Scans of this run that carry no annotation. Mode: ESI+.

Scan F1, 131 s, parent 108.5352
strong (>30%): 87.0028 98.5119
medium (5-30%): 96.0104 97.5127 105.0114

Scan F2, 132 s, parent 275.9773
strong (>30%): 234.9530
medium (5-30%): 152.9511 167.9480 198.9585 216.9407 229.0871 229.9353 229.9924 231.9368 232.9253 248.0034 252.9618 253.9718 257.9722

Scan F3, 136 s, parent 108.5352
strong (>30%): 98.5112
medium (5-30%): 87.0067 89.5078 90.9034 96.0080 96.5151 97.5710 106.5206

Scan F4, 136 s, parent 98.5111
strong (>30%): 87.0015 88.0233 96.0091

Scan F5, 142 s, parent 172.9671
strong (>30%): 150.0152
medium (5-30%): 84.9597 122.0167 125.9831 128.0584 130.0094 130.9632 132.0033 143.1405 151.0090 156.9588 162.0079 163.0021

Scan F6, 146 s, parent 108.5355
strong (>30%): 86.0070 87.0031 95.0104 107.0167

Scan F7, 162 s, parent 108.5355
strong (>30%): 87.0041 95.0096 105.0222
medium (5-30%): 90.0144

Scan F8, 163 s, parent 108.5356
strong (>30%): 98.5111
medium (5-30%): 87.0029 96.0085 97.5170

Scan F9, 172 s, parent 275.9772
strong (>30%): 234.9518 252.9635
medium (5-30%): 80.9484 115.0740 149.0244 170.9678 185.0553 188.9721 203.1089 216.9713 248.9453 257.9654 259.0916 266.0770

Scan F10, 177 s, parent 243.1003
strong (>30%): 105.0324 117.0711 122.9488 159.0536 162.0159 185.0988 189.0522 189.9592 209.9268 215.0728 218.1420 227.9617 239.0531

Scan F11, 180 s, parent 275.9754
strong (>30%): 234.9513 252.9613
medium (5-30%): 180.9439 198.9683 216.9312 235.9456 248.0038 252.8975 253.0100 254.9501 257.9727 266.9097 269.9155 273.0013

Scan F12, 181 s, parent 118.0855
strong (>30%): 118.0838
medium (5-30%): 78.9990

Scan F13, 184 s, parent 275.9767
strong (>30%): 234.9512 252.9612
medium (5-30%): 84.9544 135.0696 155.0343 178.9828 204.9474 216.9465 229.9061 230.0975 235.9542 236.9456 242.9188 248.9423

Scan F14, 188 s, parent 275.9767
strong (>30%): 229.9917 234.9509 248.9422 252.9595 257.9655
medium (5-30%): 198.9358 201.0412 202.9520 213.9196 224.9443 235.9030 242.9270 258.9671 270.9402

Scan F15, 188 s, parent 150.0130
strong (>30%): 150.0131
medium (5-30%): 86.9940 107.0484 116.0382 128.0163 130.0046 132.0027
weak (<5%): 135.1023

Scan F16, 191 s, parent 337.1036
strong (>30%): 337.1031
medium (5-30%): 245.1122 294.9151 295.9203 296.9094 297.9045 302.8931 305.8858 306.9041 306.9883 313.9055 313.9277 317.9408 326.9197

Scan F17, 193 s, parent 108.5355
strong (>30%): 98.5113
medium (5-30%): 77.9987 96.0075 99.0124
weak (<5%): 96.5092

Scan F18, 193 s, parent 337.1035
strong (>30%): 337.1013
medium (5-30%): 163.0188 219.1728 260.9150 281.8513 290.9027 299.9035 309.8641 310.9105 311.9174 312.9263 314.8600 314.9253 329.8851

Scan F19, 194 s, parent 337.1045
strong (>30%): 337.1024
medium (5-30%): 187.0128 195.8488 269.9196 270.8891 276.9145 285.8658 294.9139 294.9466 297.9066 300.8873 307.9081 312.9304 330.9192

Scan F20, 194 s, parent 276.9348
strong (>30%): 234.9530 252.9617
medium (5-30%): 134.9393 151.9762 170.9611 191.9719 199.2556 203.9360 211.9821 216.9694 235.9585 236.9485 258.9671 275.1140

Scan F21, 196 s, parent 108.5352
strong (>30%): 86.9883 96.0082 99.0080

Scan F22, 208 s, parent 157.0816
strong (>30%): 125.0014 133.9801
medium (5-30%): 97.0073 97.0633 106.9902 117.9528 134.9847 142.9773 143.1156 157.0836
weak (<5%): 119.0153

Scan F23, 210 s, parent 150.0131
strong (>30%): 150.0150
medium (5-30%): 89.0596 94.9838 108.9872 122.0196 127.0127 132.0023 135.0696 137.0157 147.0042

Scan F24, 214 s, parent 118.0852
strong (>30%): 118.0859
medium (5-30%): 116.9639 117.0645 117.9312 117.9801

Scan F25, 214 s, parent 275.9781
strong (>30%): 234.9514 252.9592
medium (5-30%): 134.9630 194.9006 198.9677 206.9795 214.0869 216.9330 229.9886 242.9180 254.9630 257.9684 257.9874 272.0310

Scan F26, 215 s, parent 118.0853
strong (>30%): 118.0848
medium (5-30%): 97.0066

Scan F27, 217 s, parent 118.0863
strong (>30%): 118.0850
medium (5-30%): 78.9865

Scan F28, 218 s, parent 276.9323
strong (>30%): 234.9521
medium (5-30%): 180.9464 181.0677 183.0346 200.1234 203.1303 213.0896 229.9954 231.9334 235.9533 236.9534 252.9631 257.9646 262.2410

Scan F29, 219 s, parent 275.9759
strong (>30%): 234.9498
medium (5-30%): 99.9880 138.9881 167.9108 198.9277 200.9244 211.9838 216.9429 218.9373 228.0683 237.9243 250.9370 252.9608 257.9779

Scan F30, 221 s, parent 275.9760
strong (>30%): 198.9592 216.9412 234.9488 252.9622 257.9708
medium (5-30%): 99.9865 199.9664 215.0276 218.9320 229.0585 229.0852 229.9866 236.9478 274.1721

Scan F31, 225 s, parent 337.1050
strong (>30%): 337.1035
medium (5-30%): 159.0283 179.0004 257.2447 274.9958 290.9143 294.9141 295.1957 296.9162 297.8981 308.9001 312.9199 325.3812 332.9131

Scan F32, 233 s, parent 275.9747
strong (>30%): 216.9381 229.9916 234.9517 236.9463 252.9622
medium (5-30%): 169.9246 191.9429 211.9854 217.9366 245.0079 250.9496 254.9679 266.9443 273.9825

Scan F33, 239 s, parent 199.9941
strong (>30%): 199.9952
medium (5-30%): 106.9910 114.9697 134.9383 150.0038 158.0022 158.9709 162.0010 176.0072 176.0394 176.9766 177.9749 184.9624 194.9882

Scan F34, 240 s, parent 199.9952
strong (>30%): 158.0014 176.0103 176.9810 199.9946
medium (5-30%): 128.9521 140.9537 142.0731 153.9966 167.0182 175.9685 181.1210 181.9815 194.0466 194.9886

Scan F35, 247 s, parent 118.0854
strong (>30%): 118.0856
weak (<5%): 78.9957

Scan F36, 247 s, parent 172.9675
strong (>30%): 150.0125
medium (5-30%): 102.9729 121.0170 122.0182 130.0661 131.9982 142.9848 148.0185 170.0367

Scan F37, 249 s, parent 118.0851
strong (>30%): 118.0866
medium (5-30%): 108.0023

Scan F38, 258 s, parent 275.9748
strong (>30%): 234.9495 252.9582
medium (5-30%): 216.9640 226.9254 229.0828 229.9928 234.9091 235.9536 243.9202 248.9456 257.9753 258.9655 274.2708 275.9778

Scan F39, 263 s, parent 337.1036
strong (>30%): 337.0996
medium (5-30%): 169.1183 230.0851 267.0016 288.8986 294.9222 296.9054 298.9821 299.9156 302.7992 310.9095 312.9331 313.9310 323.8733

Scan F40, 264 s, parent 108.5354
strong (>30%): 98.5116
medium (5-30%): 87.0014 99.0112
weak (<5%): 100.1956

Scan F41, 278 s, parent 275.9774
strong (>30%): 234.9505
medium (5-30%): 193.9725 194.9117 198.9249 209.9455 216.9350 216.9704 229.9977 235.9535 236.9333 248.9418 252.9474 252.9632 257.9694

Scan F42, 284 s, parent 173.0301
strong (>30%): 150.0135
medium (5-30%): 84.9595 122.0154 131.9996 133.0720 138.9464 139.1110 142.9795 143.9974 149.0227 153.9523 161.0332 162.9956 173.0289

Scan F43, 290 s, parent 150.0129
strong (>30%): 150.0125
medium (5-30%): 80.9499 84.9639 128.0178 129.0195 132.0060 133.0710 146.0262

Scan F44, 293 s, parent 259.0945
strong (>30%): 189.0531 217.0501 229.0458 234.9437 236.9370 248.9374 252.9442 254.9556
medium (5-30%): 193.9979 216.9329 217.0937 220.9867 230.7732 253.9487

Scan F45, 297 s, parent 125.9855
strong (>30%): 84.9593
medium (5-30%): 85.0160 105.0220 109.0263 113.0526 116.0211 125.9841

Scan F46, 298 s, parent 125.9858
strong (>30%): 84.9594
medium (5-30%): 113.0329 120.9821 125.9831

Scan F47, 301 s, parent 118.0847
strong (>30%): 118.0848
medium (5-30%): 104.0177

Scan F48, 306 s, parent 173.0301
strong (>30%): 150.0134
medium (5-30%): 132.0017 148.9417 149.9361 168.0004 170.0391
weak (<5%): 89.9206 122.0251 130.0336 143.9923 148.0141 149.0237 170.1931

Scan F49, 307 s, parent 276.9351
strong (>30%): 234.9489 252.9597 253.0096
medium (5-30%): 170.9573 212.9223 213.9213 216.9393 218.1175 229.9886 234.9237 236.9621 252.9227 256.9402 257.9625

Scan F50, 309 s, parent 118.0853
strong (>30%): 118.0852
medium (5-30%): 105.1192

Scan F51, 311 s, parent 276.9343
strong (>30%): 234.9516 252.9589
medium (5-30%): 99.9857 119.0837 188.9625 198.9296 212.9976 213.9355 216.9407 230.0885 233.0772 253.0044 257.9752 270.9258

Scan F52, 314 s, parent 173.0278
strong (>30%): 150.0129
medium (5-30%): 104.0098 131.9279 132.0035 133.0054 148.9948 149.9393 151.9907 169.9916 170.0416

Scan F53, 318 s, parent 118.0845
strong (>30%): 118.0853
medium (5-30%): 96.9946

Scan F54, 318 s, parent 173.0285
strong (>30%): 150.0141
medium (5-30%): 84.0794 85.0184 101.0087 131.0146 131.9984 134.0075 137.9360 140.0167 147.9709 149.0188 162.0028 167.9467 170.0373

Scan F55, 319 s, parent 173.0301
strong (>30%): 150.0139
medium (5-30%): 86.9548 97.0072 104.0057 132.0050 142.9828 146.0201 149.9414 149.9831 156.9611 171.0429

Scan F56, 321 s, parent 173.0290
strong (>30%): 150.0111
medium (5-30%): 90.8984 102.9675 104.0056 130.9555 131.0130 132.0025 134.0620 145.0065 149.9252 159.9681 167.8920 170.0402

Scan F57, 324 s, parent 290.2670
strong (>30%): 242.2481 290.2672
medium (5-30%): 172.9695 195.9080 203.0910 220.9293 244.1323 248.1009 251.0698 252.9441 259.9519 269.0564 284.9593 286.0935

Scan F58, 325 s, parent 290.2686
strong (>30%): 290.2708
medium (5-30%): 90.9769 122.0689 125.0896 202.9596 221.9300 244.9674 251.0664 253.0611 266.0101 266.2449 267.0720 272.2345 275.0822

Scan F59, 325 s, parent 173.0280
strong (>30%): 132.0002 150.0139
medium (5-30%): 116.9839 122.0209 124.9919 130.0356 149.9393 150.0525 151.0236 155.0590 156.9577 170.0411 170.1972 171.0373

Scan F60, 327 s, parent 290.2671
strong (>30%): 220.9350 290.2679
medium (5-30%): 93.0704 121.0265 211.9284 219.8986 230.9310 242.2460 243.9218 248.1371 251.0640 260.9248 268.9027 275.0790

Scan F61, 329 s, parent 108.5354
strong (>30%): 98.5098
medium (5-30%): 87.0043 96.0108 97.5065 106.5154

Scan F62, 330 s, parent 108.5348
strong (>30%): 81.0337 87.0052 88.0223 96.0064

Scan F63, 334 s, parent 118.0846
strong (>30%): 118.0836
medium (5-30%): 93.0201

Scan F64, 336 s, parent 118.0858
strong (>30%): 118.0843
medium (5-30%): 94.9401 96.5300 115.5064
weak (<5%): 96.5062

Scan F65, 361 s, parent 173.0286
strong (>30%): 150.0121
medium (5-30%): 122.0176 132.0081 143.9938 149.9381 150.1266 151.9382 153.0178 161.0349 165.9143 168.0238

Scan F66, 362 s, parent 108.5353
strong (>30%): 78.0317 87.0045 96.0085 98.0138

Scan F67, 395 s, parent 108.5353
strong (>30%): 87.0040 96.0085 98.0110

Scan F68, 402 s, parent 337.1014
strong (>30%): 337.1047
medium (5-30%): 144.0571 193.1868 207.0034 268.8905 270.9150 272.8846 278.9136 285.9283 294.9161 298.8867 306.9723 307.3795 318.9370

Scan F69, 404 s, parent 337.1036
strong (>30%): 337.1068
medium (5-30%): 115.0339 240.9267 262.8892 276.9188 277.9260 292.9182 305.3801 306.9012 308.9013 313.0471 313.8354 331.2015 331.9208

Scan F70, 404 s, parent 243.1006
strong (>30%): 243.0987
medium (5-30%): 167.0465 170.0404 189.0514 201.0530 203.0211 217.0358 225.0406 227.0710 232.9286 239.9348
weak (<5%): 200.9410

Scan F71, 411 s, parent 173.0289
strong (>30%): 150.0124
medium (5-30%): 84.9562 108.9885 122.0170 125.9825 131.9665 132.0050 149.9368 150.1214 153.0324 161.9870 168.0294 169.9429 170.0220

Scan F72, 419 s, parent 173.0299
strong (>30%): 150.0130
medium (5-30%): 84.9594 106.0180 109.1073 122.0043 122.0236 132.0013 133.0118 133.9254 142.9809 152.0195 162.0017 165.2162 173.0303

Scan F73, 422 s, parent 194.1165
strong (>30%): 194.1176
medium (5-30%): 128.0635 135.0415 147.1186 152.9417 167.0677 170.9634 171.0363 171.9554 172.9663 175.1162 178.9546 181.8040 182.0523

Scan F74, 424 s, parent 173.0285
strong (>30%): 122.0173 150.0131
medium (5-30%): 84.9609 132.0026 149.9332 151.0189 157.9940

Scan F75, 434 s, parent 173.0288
strong (>30%): 150.0125
medium (5-30%): 122.0175 131.9997 132.0293 132.9309 147.0028 149.0250 149.9724 151.9812 167.9971 170.0408

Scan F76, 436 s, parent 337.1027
strong (>30%): 337.1034
medium (5-30%): 169.1158 203.1822 226.0596 229.0910 268.8679 269.8987 272.9074 286.9214 290.9120 310.8796 314.2016 320.0674 330.9260

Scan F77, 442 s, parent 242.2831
strong (>30%): 242.2814
medium (5-30%): 189.0540 201.0486
weak (<5%): 117.0713 126.1371 136.0642 158.9636 160.0919 174.9823 195.0490 199.0718 200.0062 219.0095 230.9335

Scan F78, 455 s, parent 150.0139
strong (>30%): 150.0143
medium (5-30%): 123.0416 127.0092 128.0166 131.0458 132.0022 133.0733 133.9622 146.0285

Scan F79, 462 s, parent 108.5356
strong (>30%): 87.0040 90.9482 96.0090 99.0144

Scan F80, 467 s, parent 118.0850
strong (>30%): 118.0838
weak (<5%): 75.0181

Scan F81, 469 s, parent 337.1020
strong (>30%): 337.1052
medium (5-30%): 80.9487 121.1035 147.1155 184.0728 212.1059 271.8776 273.8669 300.8982 308.9157 310.9129 314.7992 314.9117 326.8650

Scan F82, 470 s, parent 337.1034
strong (>30%): 337.1001
medium (5-30%): 243.9334 248.9434 260.8931 285.9214 287.8725 290.8976 294.9131 306.7229 306.9001 313.8855 330.9009 330.9423 333.8912

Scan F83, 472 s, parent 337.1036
strong (>30%): 337.1006
medium (5-30%): 84.0207 134.9436 219.9975 274.9516 284.8586 286.9149 291.9019 311.9338 312.9221 313.2120 316.9727 330.9503 332.9355

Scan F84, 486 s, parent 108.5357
strong (>30%): 98.5105
medium (5-30%): 87.0041 96.0089 97.5138
weak (<5%): 97.4272

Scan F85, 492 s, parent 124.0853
strong (>30%): 124.0866
medium (5-30%): 84.9543 112.0330 114.9689 119.9985

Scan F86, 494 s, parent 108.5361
strong (>30%): 80.9925 87.0024 96.0095 98.0133 105.0133

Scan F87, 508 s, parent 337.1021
strong (>30%): 80.9502 109.0288 151.9988 239.9271 296.8954 303.9024 307.3035 307.8930 308.9139 327.2056 327.9066 331.2254
medium (5-30%): 317.0097 317.1219

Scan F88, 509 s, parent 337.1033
strong (>30%): 337.1054
medium (5-30%): 107.9783 228.9884 267.9464 269.9153 278.8834 289.8822 308.9030 312.8759 313.9232 314.2194 322.0958 335.1645
weak (<5%): 301.0636

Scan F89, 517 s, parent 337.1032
strong (>30%): 337.0983
medium (5-30%): 162.9039 247.0084 264.8704 272.0841 294.8477 297.9370 304.9097 307.9568 308.9060 311.9071 324.3677 326.8544 328.9227

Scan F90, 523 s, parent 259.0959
strong (>30%): 259.0929
medium (5-30%): 161.0605 187.1438 188.0466 195.9440 198.9158 214.0517 217.0409 229.0451 230.9315 232.9333 234.9373 248.9387 252.9420

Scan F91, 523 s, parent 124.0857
strong (>30%): 124.0852
medium (5-30%): 84.9585 96.0544 120.9786
weak (<5%): 98.9803

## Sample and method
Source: Citrus sinensis
MS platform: maXis 4G
Preparation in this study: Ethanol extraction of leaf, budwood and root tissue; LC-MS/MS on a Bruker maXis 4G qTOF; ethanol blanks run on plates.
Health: Sick
Extract: ethanol
Strain: Parson Brown scion
Material: Budwood
Genotype: rootstock Sour Orange
Disease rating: 3.5
Setting: orchard grove
Dataset: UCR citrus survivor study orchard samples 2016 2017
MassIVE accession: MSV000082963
